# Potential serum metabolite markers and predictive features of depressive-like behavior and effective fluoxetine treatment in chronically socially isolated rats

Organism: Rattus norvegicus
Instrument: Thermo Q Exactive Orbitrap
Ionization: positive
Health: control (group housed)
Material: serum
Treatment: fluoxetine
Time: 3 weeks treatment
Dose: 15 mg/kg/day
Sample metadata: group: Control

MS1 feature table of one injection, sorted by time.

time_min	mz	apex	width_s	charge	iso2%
21.74	141.1132	2.7e5	26	-	-
21.74	209.0537	1.9e5	601	-	-
21.74	239.1481	6.0e4	353	-	-
21.74	171.1376	5.8e4	636	-	-
21.74	242.9247	2.3e4	36	-	-
21.74	221.0916	2.2e4	207	-	-
21.74	132.9869	1.9e4	95	-	-
21.79	134.0710	2.2e4	297	-	-
21.79	286.2369	2.0e4	191	-	-
21.90	60.0558	2.5e5	10	-	-
22.12	174.1346	1.7e5	17	-	-
22.18	84.0572	3.7e5	26	-	-
22.18	114.0660	3.4e5	30	-	-
22.18	141.1131	2.6e5	23	-	-
22.18	123.0912	2.4e4	56	-	-
22.18	150.0911	2.1e4	376	-	-
22.29	140.9953	6.3e4	26	-	-
22.29	188.9781	4.9e4	23	-	-
22.29	98.9606	4.6e4	23	-	-
22.29	83.0805	3.8e4	36	-	-
22.29	166.9985	3.5e4	20	-	-
22.29	142.9833	2.0e4	20	-	-
22.34	139.9876	1.4e6	23	1	39
22.34	184.9852	1.0e6	23	1	43
22.34	199.0008	9.5e5	23	1	38
22.34	181.0140	8.5e5	23	1	42
22.34	226.0115	4.7e5	26	1	40
22.34	131.5333	8.7e4	23	-	-
22.34	143.9806	6.1e4	26	-	-
22.34	111.0200	5.7e4	23	-	-
22.34	156.9904	4.5e4	23	-	-
22.34	184.0173	4.3e4	20	-	-
22.34	143.9582	3.9e4	23	-	-
22.34	215.9830	3.8e4	26	-	-
22.34	157.9737	3.7e4	23	-	-
22.34	211.9458	2.6e4	16	-	-
22.34	201.9753	2.5e4	13	-	-
22.40	320.2170	6.3e5	20	1	-
22.40	90.0548	4.5e5	30	-	-
22.40	84.0572	4.3e5	13	-	-
22.40	70.0651	1.0e5	252	-	-
22.40	182.0218	1.0e5	26	-	-
22.40	202.9936	5.8e4	23	-	-
22.40	132.5309	3.9e4	23	-	-
22.40	165.0098	3.7e4	363	-	-
22.40	83.0795	3.0e4	20	-	-
22.40	230.0045	2.7e4	26	-	-
22.40	255.9719	2.5e4	26	-	-
22.45	118.0860	1.3e6	89	-	-
22.45	61.0398	1.1e6	469	-	-
22.45	144.9819	1.0e6	138	-	-
22.45	105.0421	1.0e6	53	-	-
22.45	64.0159	9.8e5	56	-	-
22.45	132.1017	5.5e5	56	-	-
22.45	60.0558	3.6e5	53	-	-
22.45	195.1224	3.3e5	807	-	-
22.45	114.0911	3.0e5	63	-	-
22.45	102.0547	2.9e5	46	-	-
22.45	82.0480	2.2e5	192	-	-
22.45	96.0442	1.9e5	565	-	-
22.45	393.2965	9.9e4	406	1	-
22.45	212.1487	8.9e4	353	-	-
22.45	251.1849	4.5e4	146	-	-
22.45	388.3411	4.0e4	406	-	-
22.45	180.0652	3.4e4	419	-	-
22.45	213.1593	3.2e4	143	-	-
22.45	238.0821	2.9e4	133	-	-
22.45	133.0631	2.3e4	100	-	-
22.45	276.1950	2.2e4	80	-	-
22.45	372.3180	2.1e4	209	-	-
22.45	193.1431	2.0e4	175	-	-
22.51	188.1278	1.9e4	280	-	-
22.51	195.0873	1.9e4	148	-	-
22.51	152.0996	1.9e4	294	-	-
22.56	250.1770	5.4e4	282	-	-
22.56	178.1222	4.9e4	209	-	-
22.56	83.0402	4.5e4	50	-	-
22.56	251.1592	3.9e4	36	-	-
22.62	123.0550	7.3e5	89	-	-
22.62	146.9800	4.7e5	366	-	-
22.62	189.0729	6.7e4	169	-	-
22.62	185.9830	6.4e4	23	-	-
22.62	413.2650	5.9e4	205	-	-
22.62	140.9854	4.0e4	23	-	-
22.62	269.2103	2.3e4	176	-	-
22.67	199.9987	4.1e4	20	-	-
22.73	113.9631	1.2e5	13	-	-
22.78	105.0423	5.6e5	23	-	-
22.84	96.9602	3.1e4	27	-	-
22.89	224.0111	1.4e6	30	1	-
22.89	196.0164	8.8e5	30	1	-
22.89	146.9800	7.2e5	113	1	-
22.89	180.9894	5.9e5	30	1	11
22.89	180.0214	5.8e5	27	1	3
22.89	110.0198	5.6e5	30	-	-
22.89	141.9579	4.5e5	33	-	-
22.89	153.0106	4.1e5	33	-	-
22.89	169.9769	4.1e5	30	-	-
22.89	155.9735	3.9e5	27	-	-
22.89	195.0050	3.5e5	30	1	12
22.89	157.0055	3.2e5	30	-	-
22.89	328.9143	2.6e5	23	1	-
22.89	141.1131	2.6e5	13	-	-
22.89	137.9871	2.4e5	27	-	-
22.89	128.9504	2.4e5	27	-	-
22.89	113.9632	2.4e5	20	-	-
22.89	194.1172	2.4e5	896	-	-
22.89	152.9945	2.1e5	27	-	-
22.89	238.0267	2.0e5	30	1	-
22.89	201.9904	1.9e5	40	-	-
22.89	168.1227	1.7e5	601	-	-
22.89	209.9455	1.4e5	40	-	-
22.89	111.9841	1.4e5	27	-	-
22.89	183.9850	1.3e5	30	1	-
22.89	342.9299	1.3e5	27	-	-
22.89	213.9823	1.1e5	37	-	-
22.89	136.9997	1.0e5	27	-	-
22.89	97.9681	9.7e4	30	-	-
22.89	222.0158	8.0e4	33	-	-
22.89	139.9983	7.7e4	30	-	-
22.89	172.9559	7.6e4	43	-	-
22.89	155.9902	7.6e4	27	-	-
22.89	371.3145	6.9e4	419	-	-
22.89	391.2832	6.4e4	357	-	-
22.89	287.8878	5.5e4	26	-	-
22.89	194.0210	5.3e4	30	-	-
22.89	110.5215	5.1e4	23	-	-
22.89	139.9954	5.0e4	23	-	-
22.89	183.9816	4.7e4	23	-	-
22.89	312.9421	4.3e4	47	-	-
22.89	402.9011	4.1e4	37	-	-
22.89	109.0221	4.0e4	30	-	-
22.89	178.0262	3.9e4	33	-	-
22.89	301.9035	3.7e4	23	-	-
22.89	158.1537	3.7e4	409	-	-
22.89	326.9190	3.6e4	20	-	-
22.89	250.9716	3.2e4	37	-	-
22.89	151.0153	3.2e4	27	-	-
22.89	167.9816	3.2e4	20	-	-
22.89	318.8857	3.0e4	37	-	-
22.89	154.9964	2.7e4	17	-	-
22.89	215.0108	2.6e4	30	-	-
22.89	174.9530	2.6e4	47	-	-
22.89	199.9748	2.4e4	33	-	-
22.89	114.9468	2.4e4	17	-	-
22.89	345.9297	2.1e4	13	-	-
22.89	127.9664	2.0e4	33	-	-
22.89	159.9688	2.0e4	37	-	-
22.89	135.9919	2.0e4	23	-	-
22.89	241.0010	1.9e4	37	-	-
22.95	331.9138	8.1e4	27	-	-
22.95	179.0137	7.0e4	33	-	-
22.95	129.9583	5.1e4	33	-	-
22.95	89.5064	4.0e4	37	-	-
22.95	198.0319	4.0e4	33	-	-
22.95	215.9794	3.8e4	37	-	-
22.95	130.5331	3.5e4	37	-	-
22.95	243.0169	3.3e4	37	-	-
22.95	355.8750	2.9e4	30	-	-
22.95	369.8908	2.7e4	17	-	-
22.95	153.9783	2.6e4	20	-	-
22.95	141.9535	2.3e4	30	-	-
22.95	171.9926	1.9e4	33	-	-
23.00	194.0371	3.8e4	33	-	-
23.00	139.9625	2.9e4	27	-	-
23.00	105.9532	2.3e4	43	-	-
23.00	211.0033	2.2e4	23	-	-
23.06	83.0576	3.2e5	30	-	-
23.06	89.0707	7.1e4	525	-	-
23.06	182.9762	5.2e4	36	-	-
23.06	372.9405	4.9e4	23	-	-
23.06	123.0911	2.4e4	37	-	-
23.11	216.0061	7.2e4	40	-	-
23.11	197.0107	3.4e4	27	-	-
23.11	234.9270	2.8e4	83	-	-
23.11	223.9610	2.7e4	43	-	-
23.11	155.9692	2.4e4	37	-	-
23.11	140.0815	1.9e4	292	-	-
23.17	141.1131	2.8e5	17	-	-
23.17	122.0598	2.2e4	413	-	-
23.22	75.0916	9.2e4	20	-	-
23.22	83.0748	2.0e4	37	-	-
23.22	83.0446	2.0e4	23	-	-
23.22	182.1384	1.9e4	93	-	-
23.34	103.0581	1.9e4	209	-	-
23.45	114.0911	2.9e5	33	-	-
23.45	144.1381	2.0e4	37	-	-
23.51	123.0550	6.8e5	40	-	-
23.51	132.1016	4.9e5	27	-	-
23.51	158.0961	7.7e4	681	-	-
23.51	133.0857	2.1e4	433	-	-
23.62	90.0548	4.2e5	23	-	-
23.62	114.0660	3.1e5	33	-	-
23.62	141.1132	2.6e5	37	-	-
23.62	146.1649	9.0e4	119	-	-
23.62	236.0831	4.8e4	159	-	-
23.62	170.0960	1.9e4	106	-	-
23.67	118.0860	1.1e6	83	-	-
23.67	188.1278	2.1e4	109	-	-
23.67	130.1224	2.1e4	113	-	-
23.73	83.0516	7.7e4	30	-	-
23.73	72.0443	2.3e4	310	-	-
23.78	158.9637	5.0e4	176	-	-
23.84	114.0911	2.8e5	23	-	-
23.84	195.9931	2.2e4	232	-	-
23.84	153.1019	2.0e4	86	-	-
23.84	201.0729	1.9e4	66	-	-
23.89	130.1588	5.8e5	119	-	-
23.89	132.1016	5.1e5	40	-	-
23.89	84.0572	4.0e5	43	-	-
23.89	102.0548	2.5e5	16	-	-
23.89	72.0807	1.8e5	76	-	-
23.89	135.0025	1.0e5	179	-	-
23.89	129.1383	2.6e4	90	-	-
23.95	172.0576	2.5e4	89	-	-
24.00	60.0559	2.8e5	30	-	-
24.06	114.0660	2.7e5	49	-	-
24.06	186.0182	2.2e4	70	-	-
24.06	236.1637	1.9e4	236	-	-
24.11	148.9862	1.9e4	26	-	-
24.17	105.0421	8.8e5	113	-	-
24.17	64.0159	8.4e5	83	-	-
24.17	84.0572	3.8e5	16	-	-
24.17	102.0548	2.8e5	16	-	-
24.17	222.0675	5.2e4	226	-	-
24.17	83.0808	3.1e4	33	-	-
24.17	132.0029	2.7e4	20	-	-
24.17	256.2627	1.9e4	43	-	-
24.22	190.9789	6.3e5	30	1	56
24.22	194.9747	2.5e5	26	1	-
24.22	124.0391	2.1e5	641	1	-
24.22	204.9946	1.8e5	30	1	58
24.22	208.9903	6.9e4	33	-	-
24.22	83.0690	4.8e4	43	-	-
24.22	83.0798	4.5e4	26	-	-
24.22	149.9523	3.9e4	26	-	-
24.22	100.0788	3.2e4	102	-	-
24.22	216.9222	2.0e4	80	-	-
24.22	77.0911	2.0e4	63	-	-
24.22	209.9846	2.0e4	30	-	-
24.22	166.1223	1.9e4	83	-	-
24.28	123.0551	6.8e5	79	-	-
24.28	90.0912	5.7e5	129	-	-
24.28	90.0548	3.9e5	59	-	-
24.28	114.0911	2.6e5	26	1	-
24.28	141.1132	2.4e5	53	-	-
24.28	146.9892	3.6e4	30	-	-
24.33	195.0873	2.4e4	129	-	-
24.39	149.0230	2.2e4	152	-	-
24.44	83.0398	3.2e4	30	-	-
24.55	64.0159	7.2e5	23	-	-
24.55	132.1017	4.3e5	43	-	-
24.55	83.0802	4.3e4	50	-	-
24.61	84.0572	4.0e5	33	-	-
24.61	123.0912	1.9e4	46	-	-
24.72	105.0423	5.7e5	13	-	-
24.88	132.1017	4.7e5	33	-	-
24.88	90.0548	3.5e5	30	-	-
24.88	277.2000	2.1e4	513	-	-
24.94	118.0860	9.8e5	33	-	-
24.94	132.9869	2.2e4	129	-	-
24.99	60.0446	2.8e5	152	-	-
24.99	114.0660	2.6e5	190	-	-
24.99	137.9982	6.1e4	40	-	-
24.99	223.0144	3.4e4	33	-	-
24.99	109.5214	3.0e4	33	-	-
24.99	140.9611	2.1e4	43	-	-
24.99	195.0196	2.0e4	53	-	-
25.05	181.9879	3.4e5	43	-	-
25.05	196.0036	1.1e5	40	-	-
25.05	153.9930	6.8e4	36	-	-
25.05	286.2369	1.8e4	149	-	-
25.10	141.1132	2.3e5	13	-	-
25.10	61.0286	1.5e5	17	-	-
25.10	179.0247	2.2e4	33	-	-
25.16	64.0159	7.5e5	36	-	-
25.16	84.0572	4.3e5	26	-	-
25.16	127.0120	1.2e5	153	-	-
25.16	83.0518	1.1e5	13	-	-
25.16	239.0967	4.1e4	288	-	-
25.21	240.1056	7.7e4	117	-	-
25.21	182.9914	2.4e4	33	-	-
25.21	98.0962	2.0e4	96	-	-
25.27	130.1588	6.6e5	103	-	-
25.27	114.0911	2.6e5	97	-	-
25.27	163.1326	2.0e4	126	-	-
25.32	83.0800	5.4e4	20	-	-
25.32	238.0819	2.5e4	93	-	-
25.49	72.0807	1.7e5	40	-	-
25.54	64.0159	6.3e5	23	-	-
25.60	82.0480	2.7e5	27	-	-
25.65	88.0755	1.2e6	30	-	-
25.65	84.0572	5.0e5	53	-	-
25.65	74.0599	3.7e5	53	-	-
25.65	60.0558	2.6e5	37	-	-
25.65	102.1275	1.6e5	636	-	-
25.65	83.0683	6.4e4	43	-	-
25.65	83.0517	6.0e4	37	-	-
25.65	83.0804	4.3e4	40	-	-
25.65	83.0390	3.8e4	17	-	-
25.65	133.0631	2.7e4	43	-	-
25.65	222.1484	2.1e4	103	-	-
25.71	132.1016	5.4e5	40	-	-
25.71	90.0548	3.3e5	70	-	-
25.71	88.0391	3.2e5	57	-	-
25.71	130.0860	3.1e5	63	-	-
25.71	141.1132	2.4e5	37	-	-
25.71	149.0707	2.0e4	199	-	-
25.71	96.0572	1.8e4	109	-	-
25.77	238.1149	2.4e4	53	-	-
25.82	88.0755	1.1e6	74	-	-
25.82	64.0159	6.7e5	17	-	-
25.82	74.0599	3.4e5	60	-	-
25.82	83.0806	2.8e4	30	-	-
25.82	496.3385	1.9e4	33	-	-
25.93	83.0812	3.4e4	20	-	-
25.93	224.0648	2.1e4	137	-	-
25.99	67.0417	1.7e5	80	-	-
26.04	72.0807	1.6e5	80	1	-
26.10	83.0516	9.5e4	17	-	-
26.38	133.0630	2.0e4	13	-	-
26.43	96.0571	2.4e4	37	-	-
26.54	84.0572	5.5e5	30	-	-
26.54	79.0290	3.4e5	150	-	-
26.54	60.0446	3.1e5	53	-	-
26.54	100.0789	2.6e4	84	-	-
26.54	758.5654	2.0e4	110	-	-
26.60	64.0159	7.8e5	50	-	-
26.60	132.1017	6.0e5	54	-	-
26.60	90.0912	4.7e5	104	-	-
26.60	88.0391	3.7e5	27	-	-
26.60	130.0860	3.4e5	30	-	-
26.60	60.0558	2.5e5	30	-	-
26.60	141.1132	2.3e5	87	-	-
26.60	82.0526	3.6e4	140	-	-
26.60	133.0630	3.0e4	17	-	-
26.60	238.0820	2.2e4	30	-	-
26.60	168.0765	1.9e4	37	-	-
26.65	83.0524	7.3e4	20	-	-
26.71	83.0512	7.6e4	20	-	-
26.71	70.0651	6.6e4	81	-	-
26.77	83.0816	3.3e4	27	-	-
26.82	125.0150	1.9e5	54	-	-
26.88	105.0422	7.0e5	23	-	-
26.88	88.0391	3.8e5	30	-	-
26.88	60.0446	3.0e5	20	-	-
26.88	74.0599	2.2e5	20	-	-
26.88	83.0802	4.6e4	54	-	-
26.88	83.0411	2.1e4	27	-	-
26.88	97.0633	2.0e4	183	-	-
26.94	118.0861	9.3e5	44	-	-
26.94	132.1017	6.1e5	20	-	-
26.94	67.0417	2.4e5	74	-	-
26.94	81.0469	5.5e4	50	-	-
27.16	123.0853	9.6e5	24	-	-
27.16	74.0599	1.9e5	77	-	-
27.16	106.0523	4.3e4	20	-	-
27.22	74.0964	1.2e6	20	-	-
27.22	88.0755	6.1e5	30	-	-
27.22	60.0446	3.8e5	20	-	-
27.22	123.0551	3.5e5	37	-	-
27.22	130.0861	3.3e5	74	-	-
27.22	95.0573	2.4e4	37	-	-
27.27	64.0159	4.8e5	17	-	-
27.27	133.0632	3.1e4	34	-	-
27.44	118.0860	9.3e5	40	-	-
27.44	123.0853	7.8e5	13	-	-
27.44	64.0159	5.3e5	47	-	-
27.44	67.0417	1.9e5	13	-	-
27.44	83.0691	7.8e4	13	-	-
27.44	96.0572	2.3e4	51	-	-
27.55	74.0964	8.2e5	27	-	-
27.55	60.0446	5.2e5	20	-	-
27.66	84.0573	6.0e5	74	-	-
27.66	106.0524	5.6e4	159	-	-
27.72	88.0755	4.8e5	30	-	-
27.72	88.0391	4.5e5	50	1	-
27.72	81.0471	6.0e4	77	-	-
27.72	83.0396	4.6e4	20	-	-
27.72	60.0809	3.8e4	111	-	-
27.78	82.0526	5.2e4	349	-	-
27.78	138.0659	1.9e4	47	-	-
27.83	61.0398	1.1e6	30	-	-
27.83	84.0806	6.0e5	23	-	-
27.83	83.0681	1.1e5	27	-	-
27.89	132.1020	4.5e5	24	-	-
28.06	123.0852	1.0e6	77	-	-
28.06	83.0576	6.9e5	51	-	-
28.06	83.0562	2.0e5	27	-	-
28.06	114.0547	2.0e5	17	-	-
28.06	60.0558	1.1e5	61	-	-
28.06	158.0961	6.6e4	44	-	-
28.06	100.0710	4.9e4	24	-	-
28.06	131.5333	2.9e4	98	-	-
28.06	165.9252	2.8e4	118	-	-
28.11	84.0805	6.6e5	20	-	-
28.11	116.0704	6.0e5	320	-	-
28.11	88.0391	5.7e5	37	-	-
28.11	64.0160	4.2e5	20	-	-
28.11	108.0680	3.8e5	276	-	-
